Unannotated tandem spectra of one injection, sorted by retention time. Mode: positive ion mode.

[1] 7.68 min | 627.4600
55.0549, 41
67.0548, 87
69.0704, 44
79.0547, 71
81.0703, 100
83.0860, 34
91.0546, 42
93.0702, 83
95.0859, 91
105.0702, 56
107.0857, 83
109.1014, 64
119.0856, 50
121.1012, 58
133.1013, 44
145.1011, 38
147.1168, 45
149.0961, 53

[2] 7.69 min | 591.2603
71.0859, 3
81.0703, 3
95.0859, 4
459.2077, 4
472.2249, 2
473.2321, 5
474.2404, 2
485.2321, 3
487.2498, 9
503.2429, 4
515.2431, 2
518.2318, 3
531.2390, 100
532.2437, 27
533.2509, 3
547.2694, 3
563.2701, 3
591.2598, 93

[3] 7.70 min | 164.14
72.9376, 23
90.9480, 11
99.9482, 2
113.9638, 88
115.9430, 2
131.9741, 28
133.9535, 2
154.9899, 2
164.1431, 100

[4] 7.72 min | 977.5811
85.0278, 8
91.0383, 9
95.0858, 5
97.0276, 8
335.2574, 6
347.0943, 17
365.1049, 7
405.1363, 25
519.2924, 37
520.2969, 5
537.3035, 22
681.3451, 100
682.3479, 24
699.3553, 48
700.3599, 10
815.5261, 22
816.5298, 6
977.5794, 46

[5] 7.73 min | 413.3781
55.0549, 29
69.0704, 45
81.0703, 79
83.0860, 100
93.0702, 32
95.0859, 99
107.0857, 44
109.1014, 95
121.1012, 50
123.1169, 33
133.1012, 40
135.1168, 64
147.1167, 56
149.1324, 43
161.1324, 66
175.1479, 44
215.1793, 44
257.2260, 30

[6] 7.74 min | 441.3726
81.0703, 45
95.0858, 83
107.0857, 59
109.1013, 100
119.0856, 55
121.1012, 74
123.1168, 50
133.1011, 76
135.1167, 79
147.1166, 69
149.1323, 91
159.1166, 35
161.1322, 54
163.1480, 34
189.1635, 41
203.1793, 49
205.1586, 36
217.1947, 48

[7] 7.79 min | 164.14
72.9376, 28
90.9481, 9
99.9484, 2
113.9638, 100
114.9656, 2
115.9430, 2
131.9741, 26
133.9534, 2
164.1432, 88

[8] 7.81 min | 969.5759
85.0278, 8
91.0383, 8
97.0287, 8
333.2035, 16
347.0945, 18
365.1054, 7
405.1361, 25
497.3081, 32
551.2826, 45
552.2853, 7
615.2603, 8
659.3606, 84
660.3630, 17
713.3348, 100
714.3381, 23
807.5214, 35
808.5257, 12
969.5747, 78

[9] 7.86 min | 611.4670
67.0548, 80
69.0704, 38
79.0547, 51
81.0703, 99
93.0702, 81
95.0858, 100
105.0701, 44
107.0857, 59
109.1013, 54
119.0856, 52
121.1013, 57
131.0854, 38
133.1011, 58
135.1167, 48
145.1010, 50
147.1166, 54
159.1167, 51
161.1323, 41

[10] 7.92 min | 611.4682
67.0548, 77
79.0547, 48
81.0703, 95
93.0701, 72
95.0858, 100
105.0700, 41
107.0857, 54
109.1012, 50
119.0855, 57
121.1011, 62
131.0853, 39
133.1009, 55
135.1167, 45
145.1010, 50
147.1166, 62
159.1166, 46
161.1322, 41
173.1319, 43

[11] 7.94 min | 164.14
72.9377, 23
90.9481, 9
99.9485, 2
113.9639, 86
131.9743, 24
164.1434, 100

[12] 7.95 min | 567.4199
81.0704, 65
93.0703, 73
95.0859, 68
105.0702, 60
107.0858, 84
109.1014, 73
119.0857, 100
121.1012, 97
123.1170, 39
133.1012, 90
135.1168, 85
145.1011, 71
147.1166, 55
157.1011, 46
159.1168, 49
171.1167, 40
173.1322, 42
175.1483, 43

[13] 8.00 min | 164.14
72.9376, 19
90.9481, 6
113.9638, 72
114.9654, 2
115.9430, 1
131.9742, 19
154.9898, 2
164.1433, 100

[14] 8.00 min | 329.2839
64.0352, 32
69.0705, 50
81.0703, 84
93.0701, 45
95.0858, 100
107.0858, 53
109.0650, 37
109.1013, 99
119.0858, 45
121.1012, 60
123.1168, 57
133.1013, 40
135.1167, 37
147.1166, 43
149.1325, 33
161.1321, 39
163.1480, 36
311.2730, 38

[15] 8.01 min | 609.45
67.0548, 78
69.0704, 35
79.0548, 90
81.0703, 87
91.0546, 56
93.0703, 100
95.0859, 79
105.0701, 53
107.0857, 80
109.1014, 55
119.0857, 56
121.1013, 59
131.0854, 44
133.1012, 48
145.1011, 33
147.1168, 37
149.0959, 43
219.1741, 64

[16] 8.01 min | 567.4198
81.0704, 47
93.0703, 55
95.0859, 57
105.0702, 58
107.0858, 72
109.1015, 52
119.0857, 100
121.1013, 75
131.0855, 33
133.1012, 82
135.1169, 50
145.1011, 86
147.1168, 43
157.1011, 58
159.1167, 52
171.1167, 46
173.1324, 40
209.1324, 33

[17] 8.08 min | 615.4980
67.0548, 60
69.0704, 66
81.0703, 94
83.0859, 50
93.0701, 59
95.0858, 100
97.1015, 31
105.0702, 45
107.0856, 54
109.1014, 52
119.0855, 67
121.1011, 63
133.1011, 54
135.1165, 41
145.1011, 51
147.1166, 34
159.1168, 32
161.1320, 34

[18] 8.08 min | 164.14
54.0345, 1
72.9376, 10
81.0452, 1
90.9480, 3
107.0856, 1
113.9637, 39
114.9668, 1
115.9433, 1
122.0712, 2
124.0870, 1
131.9740, 10
135.1040, 1
137.0957, 1
149.1194, 1
164.1431, 100

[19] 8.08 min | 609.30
434.2433, 3
447.2124, 2
448.2179, 2
460.2207, 5
461.2284, 13
462.2349, 15
463.2397, 4
474.2373, 4
488.2526, 3
506.2212, 4
520.2421, 2
547.2714, 7
548.2729, 100
549.2759, 40
550.2787, 4
576.2678, 4
580.3066, 3
609.2964, 25

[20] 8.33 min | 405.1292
243.0766, 5
253.0969, 13
267.0760, 3
271.1075, 10
272.1143, 5
281.0919, 40
282.0959, 4
283.1075, 7
297.0870, 8
299.1024, 14
300.1091, 4
309.0869, 100
310.0900, 14
311.1024, 16
327.0973, 11
337.0819, 16
341.1133, 5
355.0924, 15

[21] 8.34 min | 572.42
81.0704, 1
89.0601, 1
287.1459, 3
288.1506, 1
572.4211, 100

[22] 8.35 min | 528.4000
89.0601, 1
243.1201, 2
528.3952, 100

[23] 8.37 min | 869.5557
69.0704, 3
81.0704, 3
95.0858, 3
459.2169, 12
460.2243, 7
461.2326, 3
492.2523, 3
505.2204, 3
519.2373, 5
520.2478, 3
532.2425, 3
533.2548, 100
534.2576, 23
565.2809, 2
577.2440, 3
592.2676, 28
593.2756, 99
594.2787, 23

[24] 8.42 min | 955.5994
81.0693, 7
85.0278, 7
91.0384, 9
95.0848, 7
97.0277, 8
347.0951, 18
365.1067, 7
405.1369, 23
497.3091, 34
537.3039, 43
538.3085, 7
659.3619, 79
660.3652, 20
699.3566, 100
700.3600, 20
793.5445, 31
794.5447, 9
955.5970, 67

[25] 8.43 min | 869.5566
69.0705, 3
81.0704, 2
95.0859, 2
459.2177, 12
460.2235, 6
461.2329, 4
492.2527, 3
505.2214, 2
519.2362, 5
520.2434, 3
533.2549, 98
534.2579, 23
592.2681, 29
593.2758, 100
594.2795, 23

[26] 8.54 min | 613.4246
67.0549, 37
81.0704, 76
93.0703, 70
95.0859, 66
105.0702, 63
107.0859, 69
109.1015, 63
119.0857, 100
121.1014, 93
131.0856, 44
133.1013, 83
135.1168, 43
145.1012, 97
147.1169, 42
157.1012, 55
159.1169, 55
171.1168, 40
173.1325, 45

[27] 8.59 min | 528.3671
89.0601, 3
218.0811, 13
230.0806, 4
254.1171, 4
257.1042, 4
272.1278, 100
273.1310, 10
290.1383, 16

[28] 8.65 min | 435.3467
57.0704, 4
81.0703, 4
89.0599, 7
93.0702, 16
95.0492, 3
105.0702, 5
107.0857, 37
109.1013, 6
121.0648, 12
123.1170, 3
133.1012, 47
135.1169, 15
151.1116, 4
153.0544, 15
161.0959, 47
169.0487, 3
179.1065, 100
180.1102, 7

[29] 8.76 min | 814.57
81.0705, 3
93.0706, 2
95.0860, 3
121.1015, 2
151.0757, 2
435.2549, 2
447.2184, 5
448.2218, 2
461.2342, 8
462.2383, 6
507.2784, 9
508.2803, 4
534.2637, 22
535.2708, 100
536.2744, 50
537.2778, 5

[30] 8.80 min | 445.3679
55.0550, 11
57.0706, 29
69.0704, 33
71.0861, 23
81.0701, 13
83.0859, 24
85.1017, 12
95.0859, 12
97.1014, 16
137.0596, 36
139.0752, 21
151.0752, 19
165.0909, 18
177.0910, 32
179.0701, 100
180.0779, 33
181.0860, 10
203.1065, 17

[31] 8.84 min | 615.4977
64.0664, 45
67.0549, 41
69.0704, 39
81.0704, 100
83.0861, 29
89.0602, 75
93.0703, 40
95.0859, 70
105.0701, 25
107.0860, 42
109.1014, 57
119.0856, 42
121.1015, 52
123.1170, 31
133.1011, 42
135.1167, 39
145.1012, 27
147.1165, 25

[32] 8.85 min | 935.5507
69.0705, 13
505.2238, 9
533.2181, 50
534.2241, 12
543.2032, 12
551.2275, 18
561.2135, 100
562.2162, 25
563.2297, 31
569.2383, 9
579.2234, 50
580.2287, 15
589.2076, 16
595.2578, 16
607.2180, 39
608.2207, 11
621.2345, 11
639.2462, 25

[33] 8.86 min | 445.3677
55.0549, 16
57.0706, 39
69.0705, 44
71.0861, 28
81.0703, 20
83.0860, 34
95.0857, 19
97.1015, 23
109.1013, 15
137.0596, 23
139.0753, 43
151.0752, 19
165.0545, 19
165.0909, 21
177.0908, 100
179.0702, 71
180.0773, 15
203.1065, 18

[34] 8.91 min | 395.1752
57.0705, 5
63.9349, 11
69.0705, 3
81.0703, 3
89.0601, 4
95.0858, 3
98.0968, 100
99.1002, 5
107.0860, 3
159.1166, 3
182.1538, 17
311.1172, 50
312.1227, 6
395.1744, 4

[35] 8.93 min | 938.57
500.2404, 10
527.2712, 10
533.2183, 30
534.2214, 17
537.2502, 49
538.2542, 27
541.2446, 13
555.2607, 28
556.2643, 15
571.2555, 64
572.2614, 100
573.2659, 39
581.2396, 19
582.2435, 12
593.2390, 13
599.2496, 53
600.2532, 32
641.2581, 12

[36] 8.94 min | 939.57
500.2400, 12
528.2714, 12
534.2210, 17
537.2499, 28
538.2531, 48
539.2568, 15
542.2479, 12
555.2596, 16
556.2642, 25
571.2557, 36
572.2604, 100
573.2650, 77
574.2696, 20
582.2430, 17
599.2498, 26
600.2534, 53
601.2573, 20
642.2643, 11

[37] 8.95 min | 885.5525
63.9821, 5
69.0705, 3
473.1990, 2
475.2124, 5
519.2413, 5
547.2341, 100
548.2370, 24
579.2593, 4
606.2474, 3
607.2559, 21
608.2593, 5

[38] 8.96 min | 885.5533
69.0704, 4
81.0706, 3
95.0859, 3
475.2124, 12
476.2162, 4
518.2305, 2
519.2383, 4
520.2416, 3
531.2379, 10
547.2339, 100
548.2372, 57
549.2460, 18
579.2595, 4
591.2599, 4
606.2489, 2
607.2546, 20
608.2583, 13
609.2662, 6

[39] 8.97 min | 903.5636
81.0704, 8
93.0701, 4
95.0858, 4
109.1015, 4
459.2170, 6
460.2218, 5
519.2344, 5
520.2388, 4
533.2553, 100
534.2596, 26
537.2508, 8
547.2319, 4
565.2369, 6
567.2585, 6
592.2674, 31
593.2761, 82
594.2800, 18
627.2805, 7

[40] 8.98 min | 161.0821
67.0297, 5
68.0501, 22
79.0296, 25
80.0375, 11
93.0450, 28
95.0607, 8
96.0447, 7
105.0702, 17
107.0603, 5
119.0605, 8
119.0857, 15
120.0557, 82
121.0637, 58
133.0641, 6
133.1013, 8
134.0714, 21
138.0665, 8
161.0823, 100

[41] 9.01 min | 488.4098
57.0706, 14
60.0451, 4
69.0705, 4
71.0861, 11
81.0704, 4
83.0859, 3
85.1016, 7
95.0860, 3
97.1016, 3
149.0961, 7
165.0910, 100
166.0945, 7
177.0910, 13
179.1065, 4
191.1065, 5
205.1223, 5
268.3006, 2
470.4005, 3

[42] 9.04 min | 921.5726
509.2162, 10
519.2387, 18
533.2174, 10
537.2496, 27
538.2556, 7
549.2493, 26
555.2631, 12
565.2440, 100
566.2471, 24
575.2280, 7
582.2459, 8
583.2538, 30
584.2594, 9
593.2387, 55
594.2424, 13
625.2648, 40
626.2683, 9
643.2749, 20

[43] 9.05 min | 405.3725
57.0705, 48
69.0704, 28
71.0861, 39
83.0859, 30
85.1016, 20
97.1015, 23
139.0752, 100
151.1115, 32
153.0909, 27
167.1064, 49
181.1221, 78
195.1379, 70
209.1533, 54
223.1690, 31
251.2004, 19
265.2159, 18
279.2313, 20
405.3726, 50

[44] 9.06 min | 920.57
493.2231, 7
509.2174, 9
519.2401, 17
533.2191, 9
537.2509, 32
547.2352, 5
549.2509, 26
555.2649, 11
565.2456, 100
575.2297, 8
581.2394, 9
582.2472, 10
583.2559, 30
593.2404, 56
611.2509, 4
625.2668, 42
642.2672, 4
643.2771, 18

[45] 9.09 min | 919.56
69.0705, 6
531.2407, 13
535.2363, 11
537.2521, 7
553.2452, 8
559.2351, 7
563.2291, 25
565.2472, 6
581.2399, 100
582.2433, 26
591.2637, 7
595.2559, 11
605.2383, 16
609.2333, 14
613.2657, 14
640.2539, 9
641.2608, 48
642.2645, 12

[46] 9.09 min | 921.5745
509.2164, 9
519.2396, 18
533.2185, 10
537.2493, 30
549.2498, 29
555.2641, 12
565.2443, 100
566.2475, 19
581.2376, 10
582.2440, 20
583.2540, 40
584.2592, 12
593.2392, 56
594.2430, 14
625.2655, 40
626.2684, 10
642.2646, 10
643.2747, 27

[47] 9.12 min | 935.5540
69.0706, 10
517.2267, 9
533.2192, 40
534.2259, 10
535.2296, 9
549.2120, 9
551.2302, 21
561.2137, 30
562.2180, 10
563.2280, 14
569.2444, 8
579.2244, 100
580.2279, 25
589.2091, 17
597.2355, 15
607.2195, 31
639.2462, 28
657.2557, 9

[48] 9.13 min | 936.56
533.2182, 47
534.2230, 27
551.2295, 26
552.2338, 15
561.2135, 36
562.2168, 16
563.2276, 20
579.2242, 100
580.2274, 58
581.2371, 16
589.2088, 17
597.2333, 17
599.2504, 15
607.2189, 30
608.2205, 18
639.2451, 27
640.2500, 19
681.3450, 22

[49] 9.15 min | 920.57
509.2176, 25
519.2396, 14
533.2180, 13
537.2501, 72
549.2502, 24
551.2289, 12
555.2632, 38
565.2447, 90
581.2386, 19
582.2465, 27
583.2551, 94
584.2625, 15
593.2394, 55
597.2708, 12
611.2505, 19
625.2658, 67
642.2676, 13
643.2762, 100

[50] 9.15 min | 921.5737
509.2151, 21
519.2388, 13
533.2173, 15
537.2499, 68
538.2524, 13
549.2499, 26
555.2645, 35
565.2447, 85
566.2478, 22
582.2457, 23
583.2549, 100
584.2602, 45
593.2405, 45
611.2509, 19
625.2654, 66
626.2678, 17
643.2758, 94
644.2786, 28

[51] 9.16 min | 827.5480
69.0706, 4
81.0702, 4
95.0858, 2
447.2207, 2
448.2256, 2
461.1975, 5
475.2116, 14
476.2161, 5
493.2594, 7
503.2441, 7
520.2482, 3
521.2551, 49
522.2568, 11
531.2381, 3
547.2349, 2
548.2420, 34
549.2498, 100
550.2530, 24

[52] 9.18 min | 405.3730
57.0705, 38
69.0703, 14
71.0860, 39
83.0860, 20
85.1015, 19
93.0704, 37
95.0859, 29
111.0807, 27
139.0752, 100
151.1116, 18
153.0909, 37
167.1066, 41
181.1223, 62
195.1381, 48
209.1532, 31
223.1685, 26
279.2321, 17
405.3729, 56

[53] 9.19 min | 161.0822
54.0344, 5
67.0296, 5
68.0500, 20
79.0295, 29
80.0374, 13
93.0452, 32
95.0608, 7
96.0446, 7
105.0702, 11
119.0606, 8
119.0857, 11
120.0558, 76
121.0638, 63
133.0639, 5
133.1011, 6
134.0714, 23
138.0663, 6
161.0822, 100

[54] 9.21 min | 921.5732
74.0970, 8
311.2942, 9
461.1960, 7
535.2341, 100
536.2368, 24
537.2491, 12
549.2532, 6
565.2457, 22
566.2480, 7
582.2487, 6
583.2547, 18
584.2627, 6
593.2388, 11
594.2471, 31
595.2549, 97
596.2582, 22
625.2651, 14
643.2749, 20

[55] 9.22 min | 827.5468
69.0705, 4
81.0703, 6
95.0858, 4
107.0858, 5
121.1015, 4
447.2194, 3
461.1971, 4
475.2123, 13
476.2194, 7
493.2604, 7
503.2419, 8
520.2465, 2
521.2549, 48
522.2580, 11
531.2388, 2
548.2416, 36
549.2496, 100
550.2527, 25

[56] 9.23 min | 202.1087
64.0190, 10
68.0500, 3
79.0295, 4
93.0453, 4
119.0604, 4
120.0557, 17
121.0635, 4
134.0707, 3
145.1010, 3
159.1166, 3
161.0821, 100
162.0872, 5
175.0976, 4
179.0929, 6
202.1086, 12

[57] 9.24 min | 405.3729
57.0706, 28
63.9809, 9
71.0861, 26
85.1016, 18
93.0703, 56
95.0859, 45
111.0807, 38
127.0754, 9
139.0754, 100
153.0910, 45
157.0861, 8
167.1066, 33
181.1222, 32
195.1380, 23
209.1536, 19
223.1692, 11
237.1844, 7
405.3727, 35

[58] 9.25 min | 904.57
465.2290, 12
466.2356, 13
493.2643, 14
494.2686, 10
503.2446, 53
504.2477, 31
521.2549, 37
522.2574, 19
533.2560, 13
537.2499, 69
538.2560, 100
539.2606, 46
547.2336, 19
548.2360, 16
565.2452, 59
566.2480, 38
607.2512, 12
625.2651, 12

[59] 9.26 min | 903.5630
465.2285, 12
466.2359, 10
493.2632, 14
494.2670, 9
503.2448, 67
504.2483, 17
521.2559, 39
522.2595, 11
537.2505, 72
538.2572, 100
539.2612, 19
547.2352, 22
548.2396, 10
565.2451, 66
566.2487, 19
581.2769, 12
607.2556, 14
625.2668, 11

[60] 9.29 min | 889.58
485.2333, 20
486.2407, 24
503.2445, 22
504.2478, 33
515.2435, 23
516.2476, 33
522.2652, 12
531.2397, 52
532.2426, 100
533.2466, 33
549.2485, 20
550.2533, 26
551.2572, 12
559.2339, 27
560.2374, 51
561.2416, 19
591.2603, 17
592.2642, 33

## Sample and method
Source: Euphorbiaceae
MS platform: Q-Exactive Plus
Study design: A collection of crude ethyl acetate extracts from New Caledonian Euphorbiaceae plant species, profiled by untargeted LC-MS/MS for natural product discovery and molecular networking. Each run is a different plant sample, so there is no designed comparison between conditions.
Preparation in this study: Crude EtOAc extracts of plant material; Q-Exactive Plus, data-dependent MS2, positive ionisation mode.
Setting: New Caledonia
Material: plant crude extract
Method: Q-Exactive Plus, ddMS2, positive mode
Extract: ethyl acetate
Study: New Caledonian Euphorbiaceae part1
Keywords: euphorbiaceae, new-caledonia
